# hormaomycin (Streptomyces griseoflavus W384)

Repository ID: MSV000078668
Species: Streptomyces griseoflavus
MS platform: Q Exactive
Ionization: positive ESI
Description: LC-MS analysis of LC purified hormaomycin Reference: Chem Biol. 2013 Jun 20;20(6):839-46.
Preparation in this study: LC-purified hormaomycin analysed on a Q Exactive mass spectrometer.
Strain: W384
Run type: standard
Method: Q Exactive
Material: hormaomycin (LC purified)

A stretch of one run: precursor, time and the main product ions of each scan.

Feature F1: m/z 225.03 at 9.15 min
m/z 207.1852; 100 | 208.1886; 17 | 95.0605; 5 | 101.9499; 4 | 160.9865; 3 | 119.9604; 2 | 109.0760; 1 | 69.0454; 1 | 123.0918; 1.

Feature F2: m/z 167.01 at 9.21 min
m/z 124.0869; 100 | 84.9601; 13 | 125.0708; 6 | 125.0903; 6 | 150.0657; 4 | 148.0866; 3 | 102.9703; 3 | 84.0447; 3 | 165.1131; 2 | 83.0609; 2 | 89.0602; 1 | 120.9812; 1 | 93.0704; 1 | 107.0857; 1.

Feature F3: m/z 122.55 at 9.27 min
m/z 79.0183; 100 | 88.0235; 80 | 56.9655; 31 | 70.0131; 9 | 97.0287; 4 | 104.0707; 4 | 83.0606; 3 | 95.0497; 2 | 56.0502; 1 | 61.0403; 1 | 85.0181; 1 | 107.0606; 1 | 80.0162; 1.

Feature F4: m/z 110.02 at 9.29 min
m/z 87.0044; 100 | 96.0096; 14 | 79.0184; 14 | 56.9655; 10 | 88.0235; 10 | 88.0046; 7 | 97.0099; 6 | 77.9991; 6 | 86.0068; 5 | 69.0454; 4 | 67.0548; 3 | 55.0548; 3 | 81.0703; 2 | 69.0705; 2 | 83.0495; 2 | 108.0810; 2 | 93.0702; 2 | 68.0501; 1 | 94.0291; 1.

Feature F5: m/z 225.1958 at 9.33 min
m/z 207.1851; 100 | 225.1955; 53 | 208.1885; 16 | 95.0606; 9 | 101.9502; 3 | 109.0760; 3 | 137.1073; 1.

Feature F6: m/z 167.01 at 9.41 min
m/z 124.0868; 100 | 84.9600; 11 | 125.0708; 6 | 125.0904; 6 | 84.0448; 3 | 148.0865; 3 | 150.0656; 3 | 165.1136; 2 | 102.9706; 2 | 107.0603; 2 | 89.0602; 2 | 83.0608; 1 | 107.0858; 1 | 125.0827; 1.

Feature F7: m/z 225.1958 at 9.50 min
m/z 207.1851; 100 | 225.1955; 45 | 208.1884; 15 | 95.0607; 9 | 109.0764; 4 | 123.0916; 3 | 101.9500; 2 | 110.0839; 1 | 137.1071; 1 | 69.0453; 1.

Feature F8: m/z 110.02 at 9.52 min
m/z 87.0044; 100 | 96.0095; 15 | 79.0183; 15 | 88.0235; 13 | 56.9655; 11 | 97.0097; 8 | 88.0045; 7 | 77.9992; 5 | 67.0548; 5 | 69.0453; 4 | 55.0550; 4 | 86.0067; 4 | 69.0704; 3 | 81.0701; 3 | 83.0495; 3 | 108.0809; 3 | 93.0702; 3 | 70.0132; 2 | 68.0501; 2 | 94.0290; 2.

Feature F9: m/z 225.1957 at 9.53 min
m/z 207.1850; 100 | 225.1954; 74 | 208.1884; 14 | 95.0607; 6 | 109.0762; 1.

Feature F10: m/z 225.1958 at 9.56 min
m/z 207.1850; 100 | 225.1955; 47 | 208.1884; 30 | 95.0606; 12 | 109.0761; 4 | 209.1919; 3 | 123.0916; 2 | 137.1071; 2 | 121.0760; 2 | 110.0846; 1 | 81.0451; 1 | 151.1227; 1 | 138.1153; 1 | 69.0453; 1 | 124.0998; 1 | 96.0692; 1 | 181.9504; 1.

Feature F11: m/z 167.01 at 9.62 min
m/z 124.0868; 100 | 84.9601; 12 | 125.0905; 8 | 125.0707; 7 | 84.0449; 3 | 148.0861; 2 | 165.1129; 2 | 102.9706; 2 | 147.0799; 2 | 150.0662; 2 | 83.0609; 2 | 73.0654; 2 | 89.0599; 1.

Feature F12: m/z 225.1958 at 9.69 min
m/z 207.1850; 100 | 225.1955; 50 | 208.1885; 17 | 95.0606; 9 | 109.0760; 4 | 69.0451; 2 | 151.1220; 2 | 101.9498; 2 | 209.1913; 1 | 96.0684; 1.

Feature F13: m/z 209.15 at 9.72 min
m/z 168.0764; 100 | 84.9601; 33 | 150.0658; 29 | 143.9965; 12 | 102.9705; 8 | 169.0803; 5 | 120.9808; 5 | 87.0444; 4 | 162.0069; 3 | 125.9861; 3 | 71.0498; 3 | 133.1013; 2 | 93.0703; 2 | 105.0701; 2 | 59.0497; 2 | 119.0853; 2 | 173.1320; 1 | 99.0442; 1 | 151.1116; 1 | 149.0706; 1 | 105.0547; 1 | 153.0910; 1 | 89.0601; 1 | 163.0193; 1 | 107.0854; 1 | 138.9912; 1 | 95.0494; 1.

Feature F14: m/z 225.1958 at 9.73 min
m/z 207.1851; 100 | 225.1955; 41 | 208.1884; 14 | 95.0605; 7 | 109.0762; 5 | 96.0684; 2 | 151.1226; 2 | 110.0839; 2 | 69.0454; 2.

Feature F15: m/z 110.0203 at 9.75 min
m/z 87.0044; 100 | 88.0234; 12 | 79.0183; 12 | 56.9655; 11 | 96.0095; 11 | 97.0098; 8 | 77.9992; 7 | 88.0045; 4 | 108.0804; 3 | 67.0546; 3 | 86.0069; 3 | 69.0705; 2 | 81.0701; 2 | 83.9503; 2 | 69.0451; 2 | 101.9329; 2 | 68.9940; 2.

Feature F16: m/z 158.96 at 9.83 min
m/z 157.0832; 100 | 95.0858; 8 | 59.0497; 5 | 81.0703; 4 | 100.0761; 3 | 128.9509; 3 | 123.0804; 3 | 55.9353; 3 | 141.0904; 3 | 146.9604; 2 | 97.0648; 2 | 139.0768; 2 | 72.0450; 2.

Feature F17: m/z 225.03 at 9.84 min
m/z 207.1849; 100 | 208.1883; 16 | 69.0452; 4 | 95.0602; 3 | 109.0762; 3 | 101.9499; 2 | 96.0685; 2 | 151.1224; 2 | 152.1298; 1.

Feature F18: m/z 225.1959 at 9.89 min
m/z 207.1851; 100 | 225.1955; 48 | 208.1884; 18 | 95.0605; 8 | 69.0453; 5 | 96.0684; 4 | 109.0759; 4 | 101.9502; 3 | 151.1227; 2.

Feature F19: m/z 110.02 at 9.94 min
m/z 87.0044; 100 | 96.0096; 16 | 79.0183; 8 | 77.9991; 7 | 88.0235; 7 | 97.0099; 7 | 86.0066; 6 | 56.9655; 6 | 88.0044; 5 | 67.0549; 3 | 55.0549; 3 | 69.0705; 3 | 69.0451; 2 | 70.0131; 1 | 81.0702; 1.

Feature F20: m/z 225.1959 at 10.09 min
m/z 207.1850; 100 | 225.1953; 36 | 208.1884; 17 | 96.0685; 9 | 95.0606; 7 | 101.9502; 4 | 69.0453; 3 | 109.0765; 2 | 81.0455; 2 | 119.9613; 2 | 123.0918; 1.

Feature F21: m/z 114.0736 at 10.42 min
m/z 91.0577; 100 | 73.0473; 13 | 71.0296; 13 | 69.0704; 12 | 114.0737; 7 | 73.0653; 5 | 92.0564; 4 | 93.0369; 4 | 97.0651; 4 | 80.0347; 4 | 55.0549; 3 | 74.0605; 3 | 67.0548; 2 | 109.0681; 2 | 72.0283; 2 | 92.0616; 2 | 91.0015; 1 | 79.0546; 1 | 71.0498; 1 | 95.0494; 1 | 96.0809; 1 | 85.0650; 1 | 79.0215; 1 | 81.0007; 1 | 57.0342; 1.

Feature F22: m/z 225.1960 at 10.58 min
m/z 207.1849; 100 | 225.1953; 34 | 208.1883; 15 | 101.9500; 8 | 69.0452; 6 | 95.0605; 5 | 81.0451; 4 | 119.9604; 3 | 160.9870; 3 | 82.0532; 2 | 113.9636; 2 | 137.9709; 2 | 159.9689; 2 | 178.9974; 1.

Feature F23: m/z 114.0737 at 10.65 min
m/z 91.0577; 100 | 71.0296; 16 | 73.0473; 13 | 69.0704; 11 | 114.0737; 7 | 92.0563; 5 | 73.0653; 4 | 80.0347; 4 | 93.0368; 4 | 97.0650; 3 | 74.0605; 3 | 72.0284; 2 | 55.0549; 2 | 92.0615; 2 | 109.0681; 2 | 67.0547; 2 | 79.0546; 2 | 95.0857; 1 | 79.0214; 1 | 91.0016; 1 | 91.9998; 1 | 96.0812; 1 | 71.0497; 1.

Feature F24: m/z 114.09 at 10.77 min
m/z 91.0577; 100 | 114.0913; 32 | 73.0473; 12 | 71.0296; 11 | 69.0705; 9 | 93.0369; 4 | 73.0653; 4 | 80.0348; 3 | 74.0605; 3 | 97.0650; 3 | 55.0550; 2 | 67.0549; 2 | 109.0679; 1 | 72.0284; 1 | 91.0015; 1 | 81.0006; 1 | 79.0213; 1.

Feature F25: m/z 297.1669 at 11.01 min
m/z 297.1664; 100 | 95.0495; 5 | 85.0654; 4 | 81.0700; 4 | 119.0851; 4 | 107.0855; 4 | 95.0858; 3 | 213.0731; 3 | 71.0861; 3 | 121.1009; 3 | 135.1169; 3 | 168.0772; 3 | 57.0707; 3 | 195.0625; 3 | 201.1106; 2 | 83.0860; 2 | 111.0813; 2 | 108.1399; 2 | 107.9672; 2 | 123.8617; 2 | 99.0799; 2 | 105.0703; 2 | 110.9150; 2 | 83.0420; 2.

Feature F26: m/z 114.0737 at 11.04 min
m/z 91.0577; 100 | 73.0474; 23 | 71.0297; 10 | 114.0736; 5 | 92.0563; 5 | 69.0705; 4 | 93.0369; 3 | 80.0348; 2 | 92.0615; 2 | 75.0265; 1 | 79.0214; 1 | 109.0681; 1 | 74.0605; 1 | 72.0284; 1 | 74.0468; 1.

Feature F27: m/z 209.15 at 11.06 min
m/z 168.0763; 100 | 150.0658; 28 | 84.9601; 18 | 143.9964; 8 | 102.9703; 5 | 207.1854; 5 | 87.0444; 4 | 99.0444; 4 | 133.1008; 3 | 169.0799; 3 | 109.0649; 3 | 71.0496; 3 | 120.9807; 3 | 93.0703; 3 | 153.0905; 3 | 89.0601; 2 | 125.9860; 2 | 105.0700; 2 | 81.0703; 2 | 119.0856; 2 | 162.0074; 2 | 107.0856; 2 | 149.0700; 2 | 123.0801; 2 | 173.1320; 2 | 59.0498; 2 | 151.1114; 2 | 165.1131; 2.

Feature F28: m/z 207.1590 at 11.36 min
m/z 89.0600; 100 | 57.0706; 25 | 101.0962; 16 | 133.0856; 12 | 55.0550; 11 | 84.9602; 10 | 151.0959; 9 | 83.0859; 5 | 90.0632; 4 | 107.0704; 4 | 145.1215; 3 | 150.0656; 3 | 165.1130; 3 | 87.0442; 2 | 143.9965; 2 | 105.0701; 1 | 73.0653; 1 | 102.9703; 1 | 124.0868; 1 | 125.9861; 1.

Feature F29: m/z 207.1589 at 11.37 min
m/z 89.0600; 100 | 57.0705; 26 | 101.0962; 18 | 168.0762; 15 | 133.0856; 15 | 55.0549; 11 | 151.0963; 10 | 84.9600; 9 | 150.0656; 8 | 133.1008; 6 | 90.0633; 6 | 83.0858; 6 | 93.0701; 4 | 107.0855; 4 | 105.0696; 3 | 99.0442; 3 | 107.0701; 3 | 165.1126; 2 | 131.0861; 2 | 173.1317; 1 | 145.1213; 1 | 59.0497; 1 | 153.0903; 1 | 124.0867; 1 | 81.0704; 1 | 207.1579; 1 | 91.0544; 1 | 71.0498; 1.

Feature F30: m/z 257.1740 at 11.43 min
m/z 101.0599; 100 | 221.1534; 77 | 111.0440; 71 | 95.0859; 61 | 193.1587; 55 | 129.0546; 54 | 83.0498; 53 | 239.1641; 46 | 113.0964; 42 | 81.0703; 35 | 119.0855; 35 | 99.0808; 32 | 85.1017; 30 | 55.0550; 28 | 105.0699; 28 | 133.1004; 27 | 241.1457; 26 | 57.0706; 26 | 89.0601; 26 | 71.0862; 25 | 147.0649; 25 | 67.0548; 25 | 79.0547; 24 | 222.1560; 24 | 93.0701; 23 | 177.1268; 23 | 107.0856; 23 | 97.0648; 20.

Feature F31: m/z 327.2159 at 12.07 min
m/z 98.9844; 100 | 291.1945; 17 | 149.0957; 11 | 174.9916; 9 | 123.0803; 8 | 116.9948; 5 | 239.0882; 5 | 95.0857; 5 | 81.0702; 4 | 292.1979; 4 | 97.1012; 4 | 273.1837; 4 | 93.0702; 4 | 121.0649; 4 | 109.1013; 3 | 125.0960; 3 | 95.0494; 3 | 107.0855; 3 | 217.1576; 3 | 109.0649; 3 | 83.0860; 3 | 67.0546; 2 | 119.0852; 2 | 142.9477; 2 | 89.0599; 2 | 92.0399; 1 | 105.0698; 1 | 57.0342; 1.

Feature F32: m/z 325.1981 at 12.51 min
m/z 325.1972; 100 | 98.9844; 63 | 174.9915; 8 | 69.0454; 3 | 95.0858; 2 | 116.9947; 2 | 101.0707; 2 | 109.1007; 2 | 85.0655; 2 | 105.0702; 1 | 95.0494; 1 | 109.0646; 1 | 309.9107; 1 | 83.0858; 1 | 57.0707; 1 | 124.0186; 1 | 149.0948; 1 | 61.0441; 1 | 79.0542; 1.

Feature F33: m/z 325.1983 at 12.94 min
m/z 98.9844; 100 | 325.1966; 41 | 174.9919; 13 | 67.0547; 3 | 81.0702; 2 | 69.0704; 2 | 157.0838; 2 | 116.9946; 2 | 95.0857; 2 | 57.0705; 2 | 59.0610; 2 | 83.0860; 2 | 99.0443; 2 | 55.0549; 2 | 74.0970; 2 | 89.0602; 2 | 109.1013; 1 | 93.0700; 1 | 107.0857; 1 | 97.1011; 1 | 71.0861; 1 | 99.0811; 1.

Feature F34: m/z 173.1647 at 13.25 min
m/z 130.1588; 100 | 173.1643; 93 | 57.0706; 60 | 89.0713; 28 | 171.1487; 27 | 95.0858; 24 | 117.1021; 23 | 72.0449; 22 | 74.0969; 20 | 88.0219; 17 | 109.1011; 16 | 130.0321; 13 | 83.0860; 12 | 81.0703; 11 | 171.0997; 11 | 131.1620; 10 | 69.0704; 10 | 156.1374; 10 | 67.0550; 9 | 130.0613; 9 | 100.0757; 9 | 57.0341; 8 | 85.0651; 8 | 71.0497; 7 | 55.0549; 7 | 148.9766; 6 | 132.0805; 6 | 107.0856; 6.

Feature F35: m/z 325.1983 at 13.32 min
m/z 325.1969; 100 | 98.9844; 85 | 174.9914; 12 | 116.9946; 5 | 95.0859; 3 | 81.0703; 2 | 69.0454; 2 | 95.0499; 2 | 67.0547; 2 | 155.0102; 2 | 74.0966; 2 | 59.0496; 2 | 157.0825; 1 | 185.9218; 1 | 109.0654; 1 | 69.0703; 1 | 168.0236; 1 | 71.0494; 1 | 105.8859; 1 | 57.0705; 1 | 52.9463; 1.

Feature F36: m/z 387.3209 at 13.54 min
m/z 115.0866; 100 | 70.0657; 40 | 59.0610; 20 | 95.0858; 15 | 113.0962; 13 | 89.0600; 13 | 93.0703; 12 | 81.0705; 11 | 121.1012; 11 | 116.0706; 10 | 85.1015; 9 | 69.0704; 9 | 139.1113; 8 | 277.2155; 8 | 203.1270; 7 | 99.0806; 6 | 79.0545; 6 | 67.0547; 6 | 97.0650; 6 | 71.0862; 4 | 92.0393; 4 | 351.2992; 4 | 295.2253; 4 | 333.2871; 3 | 116.0898; 3 | 111.1168; 3 | 83.0859; 3 | 107.0856; 3.

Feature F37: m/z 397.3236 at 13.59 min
m/z 69.0453; 100 | 397.3235; 71 | 381.2913; 47 | 147.0217; 40 | 382.2937; 16 | 379.3120; 11 | 96.9953; 7 | 380.3140; 6 | 70.0485; 3 | 296.2934; 3 | 89.0599; 3 | 148.0224; 2 | 59.0611; 2 | 101.0708; 2 | 83.0861; 2 | 224.2313; 2 | 377.4388; 2 | 95.0161; 2.

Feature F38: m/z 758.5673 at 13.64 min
m/z 617.5480; 100 | 184.0731; 57 | 618.5513; 48 | 81.0703; 38 | 95.0858; 37 | 83.0860; 35 | 69.0704; 34 | 109.1011; 29 | 97.1012; 26 | 67.0548; 21 | 55.0549; 20 | 121.1007; 17 | 123.1166; 16 | 135.1164; 12 | 93.0701; 8 | 149.1315; 7 | 57.0705; 7 | 107.0857; 6 | 86.0965; 5 | 125.0000; 5 | 427.2644; 5 | 79.0548; 5 | 265.2522; 5 | 635.7708; 5 | 71.0857; 4 | 111.1174; 4 | 225.1985; 3 | 194.2483; 3.

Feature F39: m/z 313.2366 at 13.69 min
m/z 113.0961; 100 | 85.1016; 72 | 95.0860; 50 | 121.1011; 49 | 81.0703; 45 | 93.0701; 38 | 295.2255; 36 | 277.2161; 35 | 67.0548; 35 | 69.0704; 34 | 57.0705; 33 | 139.1115; 29 | 107.0856; 27 | 185.1166; 26 | 109.1014; 24 | 71.0862; 23 | 125.0960; 23 | 149.0955; 18 | 165.1268; 13 | 99.0808; 11 | 155.1063; 11 | 95.0493; 10 | 119.0856; 10 | 83.0498; 10 | 85.0651; 10 | 71.0499; 10 | 97.1015; 10 | 167.1059; 10.

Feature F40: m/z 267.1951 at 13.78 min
m/z 95.0858; 100 | 89.0601; 91 | 109.1013; 71 | 81.0703; 65 | 83.0859; 57 | 267.1940; 53 | 69.0703; 45 | 249.1839; 45 | 164.9304; 43 | 97.1013; 40 | 59.0610; 39 | 87.0446; 34 | 213.1630; 33 | 67.0548; 32 | 57.0708; 30 | 149.1323; 30 | 123.1169; 26 | 133.0856; 26 | 55.0549; 26 | 71.0861; 24 | 251.1849; 20 | 93.0701; 19 | 231.1738; 19 | 121.1009; 19 | 107.0853; 18 | 59.0498; 18 | 97.0648; 18 | 195.1226; 18.

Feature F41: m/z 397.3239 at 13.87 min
m/z 397.3231; 100 | 69.0453; 91 | 381.2917; 52 | 147.0216; 43 | 382.2922; 13 | 379.3116; 10 | 296.2932; 9 | 96.9953; 9 | 380.3148; 9 | 164.9297; 3 | 57.0705; 2 | 101.0709; 2 | 71.0862; 2 | 378.2391; 2 | 81.0703; 2 | 292.3302; 2 | 67.0549; 2 | 73.0291; 2 | 70.0487; 2 | 95.0156; 2 | 59.0611; 2 | 160.0483; 2 | 65.0168; 2 | 213.2134; 2 | 56.9754; 1 | 61.9961; 1.

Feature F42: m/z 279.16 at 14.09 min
m/z 149.0230; 100 | 219.0564; 67 | 220.0599; 11 | 150.0263; 9 | 57.0706; 7 | 107.9670; 6 | 157.1221; 4 | 201.0453; 3 | 95.0859; 3 | 109.1013; 2 | 157.0489; 2 | 81.0704; 2.

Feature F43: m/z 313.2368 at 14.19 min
m/z 95.0859; 100 | 81.0704; 64 | 113.0963; 57 | 121.1012; 56 | 93.0704; 56 | 67.0548; 48 | 85.1015; 43 | 105.0699; 37 | 99.0809; 36 | 69.0704; 35 | 107.0857; 34 | 79.0547; 33 | 83.0859; 33 | 147.1164; 32 | 91.0545; 32 | 95.0495; 31 | 57.0707; 29 | 109.1010; 28 | 71.0861; 27 | 139.1114; 27 | 71.0498; 26 | 164.9295; 24 | 133.1010; 24 | 295.2251; 24 | 277.2148; 22 | 279.2314; 22 | 123.1168; 20 | 135.1167; 20.

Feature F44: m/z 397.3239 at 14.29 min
m/z 397.3232; 100 | 69.0453; 77 | 381.2910; 45 | 147.0215; 34 | 382.2933; 15 | 379.3120; 8 | 296.2943; 8 | 96.9953; 7 | 73.0289; 4 | 101.0710; 3 | 380.3159; 3 | 95.0856; 3 | 70.0485; 2 | 203.0828; 2 | 148.0218; 2 | 92.0394; 2 | 95.0164; 2 | 57.0709; 2 | 67.0546; 2 | 56.8926; 1.

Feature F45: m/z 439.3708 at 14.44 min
m/z 421.3592; 100 | 383.3074; 90 | 69.0453; 81 | 437.3904; 50 | 422.3618; 37 | 384.3103; 28 | 96.9955; 9 | 98.9840; 7 | 95.0160; 4 | 71.0860; 4 | 97.1017; 3 | 385.3033; 3 | 57.0704; 3 | 81.0003; 3 | 85.1014; 3 | 89.0601; 2 | 69.0704; 2 | 133.0849; 2 | 75.0446; 2 | 119.0508; 2 | 127.0154; 2 | 224.1162; 2 | 437.3341; 2 | 62.9902; 2 | 81.0705; 2 | 59.0611; 2 | 130.0071; 2.

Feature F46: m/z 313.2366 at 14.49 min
m/z 95.0858; 100 | 81.0703; 92 | 109.1014; 64 | 57.0706; 57 | 69.0704; 55 | 107.0858; 55 | 95.0495; 54 | 67.0547; 49 | 83.0860; 48 | 121.1010; 46 | 164.9298; 45 | 313.2335; 43 | 111.0804; 41 | 99.0807; 41 | 71.0497; 40 | 93.0701; 40 | 97.0648; 38 | 91.0547; 38 | 71.0861; 37 | 279.2313; 33 | 147.1163; 32 | 135.1167; 32 | 85.0650; 30 | 133.1008; 30 | 99.0441; 30 | 79.0546; 28 | 105.0700; 27 | 139.1116; 27.

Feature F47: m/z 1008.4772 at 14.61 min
m/z 1008.4788; 100 | 246.1099; 14 | 871.3905; 7 | 395.1680; 6 | 986.1443; 5 | 795.3998; 5 | 269.1237; 4 | 178.0831; 4 | 343.0479; 4 | 268.1687; 4 | 343.8478; 4 | 315.1722; 4 | 188.0776; 4 | 86.8874; 3.

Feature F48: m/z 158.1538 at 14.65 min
m/z 158.1536; 100 | 102.0917; 30 | 57.0706; 9 | 58.0658; 2 | 69.0704; 2 | 59.0498; 2 | 95.0855; 1.

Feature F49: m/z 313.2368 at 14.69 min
m/z 95.0857; 100 | 113.0960; 77 | 121.1010; 69 | 81.0703; 65 | 93.0701; 60 | 139.1111; 56 | 277.2144; 51 | 295.2253; 47 | 69.0705; 43 | 79.0545; 42 | 147.1163; 41 | 67.0548; 39 | 71.0860; 38 | 109.1010; 36 | 85.1015; 34 | 57.0705; 33 | 135.1164; 30 | 97.0649; 28 | 83.0860; 26 | 71.0496; 25 | 105.0700; 16 | 107.0857; 16 | 97.1015; 15 | 91.0543; 15 | 55.0549; 15 | 133.1010; 15 | 99.0806; 14 | 165.1268; 14.

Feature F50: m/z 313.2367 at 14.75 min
m/z 113.0962; 100 | 95.0859; 86 | 81.0703; 71 | 85.1015; 64 | 121.1012; 55 | 93.0703; 52 | 277.2148; 42 | 67.0549; 40 | 69.0704; 36 | 139.1115; 34 | 107.0860; 32 | 295.2258; 30 | 57.0706; 30 | 147.1167; 28 | 165.1268; 27 | 83.0859; 27 | 109.1012; 25 | 71.0497; 25 | 71.0862; 25 | 95.0494; 22 | 79.0546; 21 | 97.1014; 21 | 105.0700; 21 | 125.0961; 20 | 99.0808; 20 | 85.0651; 20 | 97.0649; 19 | 119.0851; 18.

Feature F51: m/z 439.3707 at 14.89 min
m/z 383.3074; 100 | 69.0453; 93 | 421.3592; 91 | 437.3916; 64 | 422.3618; 31 | 384.3102; 31 | 96.9953; 8 | 98.9844; 8 | 57.0706; 4 | 187.0885; 4 | 385.3047; 4 | 95.0161; 4 | 71.0861; 3 | 62.9902; 2 | 381.3300; 2 | 125.1076; 2 | 93.0368; 2 | 81.0006; 2.
